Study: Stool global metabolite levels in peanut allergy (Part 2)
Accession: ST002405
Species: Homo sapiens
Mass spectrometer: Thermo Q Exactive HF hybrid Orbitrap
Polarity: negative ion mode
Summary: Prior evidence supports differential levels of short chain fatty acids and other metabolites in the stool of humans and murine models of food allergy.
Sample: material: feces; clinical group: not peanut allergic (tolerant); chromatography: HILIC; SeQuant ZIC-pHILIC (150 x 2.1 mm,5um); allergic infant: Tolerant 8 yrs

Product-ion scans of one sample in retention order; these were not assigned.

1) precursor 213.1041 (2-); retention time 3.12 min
mz,intensity
79.956,482
95.951,519
96.959,632
163.075,47
213.105,999
219.069,95
233.086,72
273.117,301
286.124,86
287.133,260
288.140,72
299.131,47
300.139,75
301.149,173
320.130,36
346.213,53
367.196,354
368.197,39
382.219,301
383.220,51
414.206,36

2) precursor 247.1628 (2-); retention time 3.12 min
mz,intensity
59.012,18
79.956,14
95.951,25
96.959,91
115.039,7
121.791,5
129.091,5
132.833,5
211.133,18
238.158,22
239.165,6
247.162,999
300.328,8
435.258,5

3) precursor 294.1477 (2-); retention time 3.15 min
mz,intensity
59.013,35
79.956,33
95.036,28
120.081,173
124.076,322
155.441,33
209.611,118
231.606,826
232.107,37
241.134,73
243.148,31
245.166,100
253.134,124
255.151,540
256.122,73
257.167,210
259.181,28
272.154,79
287.141,278
289.156,231
294.148,999
300.376,67

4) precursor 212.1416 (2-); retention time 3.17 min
mz,intensity
58.939,9
59.013,11
71.013,9
73.581,6
79.956,6
80.168,8
80.172,7
80.269,6
83.915,8
83.960,6
83.966,8
87.827,6
96.959,32
99.080,13
107.884,8
118.623,7
129.091,28
132.567,6
155.071,20
155.700,9
169.123,27
212.142,999

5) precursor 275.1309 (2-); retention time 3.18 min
mz,intensity
79.956,40
95.951,52
96.959,370
244.130,18
275.130,999
289.111,12

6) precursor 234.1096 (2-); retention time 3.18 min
mz,intensity
79.956,25
96.959,209
234.110,999
327.128,18
371.260,19

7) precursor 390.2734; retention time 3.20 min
mz,intensity
390.274,999

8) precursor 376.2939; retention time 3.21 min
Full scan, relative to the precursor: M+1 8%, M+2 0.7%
mz,intensity
376.295,999

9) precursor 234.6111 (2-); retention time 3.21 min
mz,intensity
79.956,31
95.951,7
96.959,217
98.955,9
234.611,999
327.126,7
328.131,9
372.264,22

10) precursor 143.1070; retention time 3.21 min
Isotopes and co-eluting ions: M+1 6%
mz,intensity
58.941,8
76.929,13
76.994,9
77.039,12
77.950,11
84.107,10
88.106,8
107.890,12
143.107,999

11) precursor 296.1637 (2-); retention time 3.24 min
mz,intensity
59.013,42
120.081,185
122.096,47
124.076,713
134.097,88
233.622,199
245.167,55
254.179,61
256.154,49
257.166,128
259.182,94
289.156,66
291.172,152
296.163,999
299.176,54
342.159,746
343.166,167
379.263,70
423.253,90
424.263,103
467.243,413
468.251,96

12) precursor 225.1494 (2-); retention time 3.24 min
mz,intensity
58.938,24
59.013,20
76.528,26
76.686,19
79.956,31
79.964,20
83.567,24
84.859,19
91.728,20
96.229,25
96.959,277
98.955,32
101.165,21
106.718,20
107.886,19
116.818,21
121.787,19
155.071,35
155.549,20
220.437,21
225.150,999
239.166,68

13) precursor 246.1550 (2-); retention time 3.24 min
mz,intensity
57.974,61
59.013,37
79.956,69
96.959,452
134.006,136
165.979,725
224.140,40
237.150,71
246.154,999

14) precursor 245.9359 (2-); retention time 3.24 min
mz,intensity
57.975,39
96.959,61
134.006,146
165.979,999
245.936,41

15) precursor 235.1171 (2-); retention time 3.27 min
mz,intensity
79.956,34
95.951,9
96.959,156
98.955,37
98.963,5
165.074,5
220.147,10
235.117,999
329.146,15
371.258,6
373.273,9

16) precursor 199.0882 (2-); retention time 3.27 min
mz,intensity
79.956,95
93.034,570
95.951,125
96.959,155
199.091,999
299.133,78
339.163,23

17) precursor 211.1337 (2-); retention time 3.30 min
mz,intensity
59.013,34
69.033,36
85.028,187
86.032,60
86.060,901
96.959,160
130.050,28
167.107,56
211.131,999

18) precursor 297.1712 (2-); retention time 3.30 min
mz,intensity
59.013,19
94.065,5
120.081,8
124.076,50
134.097,97
165.103,7
219.151,7
234.630,21
247.182,14
259.182,134
291.172,115
297.172,999

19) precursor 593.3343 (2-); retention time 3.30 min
mz,intensity
59.013,40
94.065,29
120.081,61
124.076,110
134.097,114
219.150,27
245.166,232
247.182,171
255.187,76
257.166,57
259.182,293
291.172,589
380.272,71
424.261,21
505.355,30
549.346,180
593.336,999

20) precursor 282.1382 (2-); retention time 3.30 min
mz,intensity
79.956,22
95.951,12
96.959,61
273.178,10
282.140,999
407.189,6
437.233,15

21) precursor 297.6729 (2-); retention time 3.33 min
mz,intensity
59.013,18
94.065,5
120.081,5
124.076,39
125.079,12
134.097,80
135.100,30
165.103,6
235.131,16
247.182,8
248.186,6
259.182,70
260.185,61
291.172,56
292.175,59
297.673,999

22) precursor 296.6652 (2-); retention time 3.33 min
mz,intensity
59.013,96
120.081,210
121.084,67
124.076,796
125.080,167
134.097,441
234.124,146
234.630,63
257.166,107
258.170,81
259.182,497
291.172,464
292.175,84
296.666,999
342.159,313
343.163,523
344.171,71
380.268,73
424.258,113
425.265,95
467.243,90
468.246,346

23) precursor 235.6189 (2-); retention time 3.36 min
mz,intensity
79.956,21
95.951,7
96.959,182
97.958,6
98.955,9
235.619,999
330.147,7
374.280,11

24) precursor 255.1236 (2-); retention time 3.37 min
mz,intensity
57.034,190
59.013,18
79.956,10
95.951,10
96.959,42
123.081,39
133.065,12
135.081,28
141.091,11
149.096,52
151.112,37
173.096,10
175.112,148
193.123,279
237.114,84
255.125,999

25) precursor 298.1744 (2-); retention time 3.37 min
mz,intensity
59.013,21
120.081,7
124.076,31
125.079,17
134.097,53
135.100,30
235.632,9
248.184,6
259.182,45
260.185,58
261.188,23
291.172,37
292.175,50
293.177,28
298.175,999

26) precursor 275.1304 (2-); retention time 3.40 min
mz,intensity
79.956,30
95.951,21
96.959,178
130.086,17
252.127,12
275.131,999

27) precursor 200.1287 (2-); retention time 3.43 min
mz,intensity
93.034,192
94.037,152
116.071,42
130.087,999
156.103,42
156.139,69
200.129,745

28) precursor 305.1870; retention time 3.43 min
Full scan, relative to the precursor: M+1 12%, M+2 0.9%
mz,intensity
59.013,180
108.081,22
120.081,18
124.076,230
134.097,30
136.112,85
165.103,38
180.102,10
233.166,114
261.198,105
305.188,999

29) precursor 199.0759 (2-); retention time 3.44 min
mz,intensity
79.956,36
93.034,751
199.076,999

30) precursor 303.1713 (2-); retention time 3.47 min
mz,intensity
59.013,38
124.076,197
134.097,999
166.087,89
178.087,448
259.181,37
303.171,174

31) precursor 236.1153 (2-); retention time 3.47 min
mz,intensity
79.956,10
81.952,11
96.959,88
98.955,99
98.963,18
236.118,999
331.142,8
373.275,7

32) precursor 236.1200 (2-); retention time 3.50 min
mz,intensity
79.956,11
81.952,11
96.959,92
98.955,99
98.963,19
236.118,999
331.142,8
373.276,8
375.283,5

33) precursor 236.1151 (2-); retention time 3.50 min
mz,intensity
79.956,9
81.952,9
96.959,84
98.955,99
98.963,17
236.118,999
331.142,8
373.276,8

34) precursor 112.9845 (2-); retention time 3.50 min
mz,intensity
68.995,999
112.985,57

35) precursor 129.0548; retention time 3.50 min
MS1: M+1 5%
mz,intensity
58.944,43
80.099,39
83.955,39
83.961,36
107.892,38
129.055,999

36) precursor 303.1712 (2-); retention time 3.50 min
mz,intensity
59.013,40
124.076,202
134.097,999
166.087,97
178.087,410
259.182,80
303.173,179

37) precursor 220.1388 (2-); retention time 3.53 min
mz,intensity
59.013,13
71.013,7
79.956,9
84.044,8
96.959,10
129.091,14
145.050,11
147.045,11
155.071,8
164.071,32
211.134,16
220.139,999
251.202,13
267.197,12

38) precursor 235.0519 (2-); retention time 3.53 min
mz,intensity
79.956,107
96.959,999

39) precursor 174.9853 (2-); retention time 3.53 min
mz,intensity
68.995,648
112.985,999

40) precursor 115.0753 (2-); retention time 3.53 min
mz,intensity
68.995,221
115.076,999

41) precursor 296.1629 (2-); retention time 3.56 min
mz,intensity
59.012,54
95.036,28
97.015,26
120.081,176
122.096,25
124.076,816
134.097,113
148.043,25
166.086,87
233.622,155
245.166,85
254.180,30
255.186,77
257.166,180
259.182,170
289.155,87
291.172,182
296.163,999
299.178,28

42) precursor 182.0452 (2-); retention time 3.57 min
mz,intensity
92.049,34
108.044,341
120.045,30
138.055,999
182.046,648

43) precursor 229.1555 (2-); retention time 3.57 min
mz,intensity
115.087,7
116.071,66
130.087,62
185.166,177
229.156,999

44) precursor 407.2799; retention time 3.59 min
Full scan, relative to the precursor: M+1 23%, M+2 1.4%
mz,intensity
407.281,999

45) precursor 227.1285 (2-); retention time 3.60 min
mz,intensity
59.013,430
68.995,439
98.000,30
112.985,754
114.055,30
167.107,37
183.139,232
209.118,30
227.128,999

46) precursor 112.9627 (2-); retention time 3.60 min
mz,intensity
68.995,999

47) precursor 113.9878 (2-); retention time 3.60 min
mz,intensity
68.995,999
69.998,958
113.988,113

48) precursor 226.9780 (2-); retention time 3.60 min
mz,intensity
59.013,274
68.995,531
112.985,999
183.139,138

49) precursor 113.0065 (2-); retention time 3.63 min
mz,intensity
68.995,999

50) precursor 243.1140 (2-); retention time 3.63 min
mz,intensity
79.956,19
96.959,206
130.086,58
181.160,9
199.181,48
225.113,21
225.150,20
243.115,999
300.327,10
389.270,13

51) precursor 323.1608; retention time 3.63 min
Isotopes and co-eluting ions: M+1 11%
mz,intensity
124.076,31
136.076,999
137.060,101
261.161,412
279.170,32
305.149,31

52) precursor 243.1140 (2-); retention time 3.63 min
mz,intensity
79.956,20
96.959,195
130.087,54
181.159,10
199.181,48
225.113,16
225.150,17
243.115,999
345.138,9
389.270,12
427.220,8

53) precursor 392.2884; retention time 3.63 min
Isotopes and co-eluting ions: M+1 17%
mz,intensity
392.290,999

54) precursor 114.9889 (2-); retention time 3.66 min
mz,intensity
68.995,999
114.989,69

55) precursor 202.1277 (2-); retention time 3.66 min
mz,intensity
58.931,8
70.691,9
80.631,8
84.406,9
84.489,8
86.359,8
95.975,14
107.330,8
107.975,12
121.777,8
132.425,8
133.230,13
149.002,26
155.392,9
183.590,9
193.123,13
202.129,999
302.228,8
331.228,46
332.235,33
343.266,9
359.260,27

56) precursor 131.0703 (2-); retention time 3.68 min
mz,intensity
69.034,46
85.065,869
131.071,999

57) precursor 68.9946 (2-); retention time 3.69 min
mz,intensity
68.995,999

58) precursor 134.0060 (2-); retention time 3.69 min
mz,intensity
57.975,341
134.006,999

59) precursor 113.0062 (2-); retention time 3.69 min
mz,intensity
68.995,999

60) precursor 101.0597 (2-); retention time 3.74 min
mz,intensity
56.995,31
60.992,16
64.419,5
76.704,6
77.948,7
83.936,5
96.234,6
96.607,6
101.060,999
107.885,5
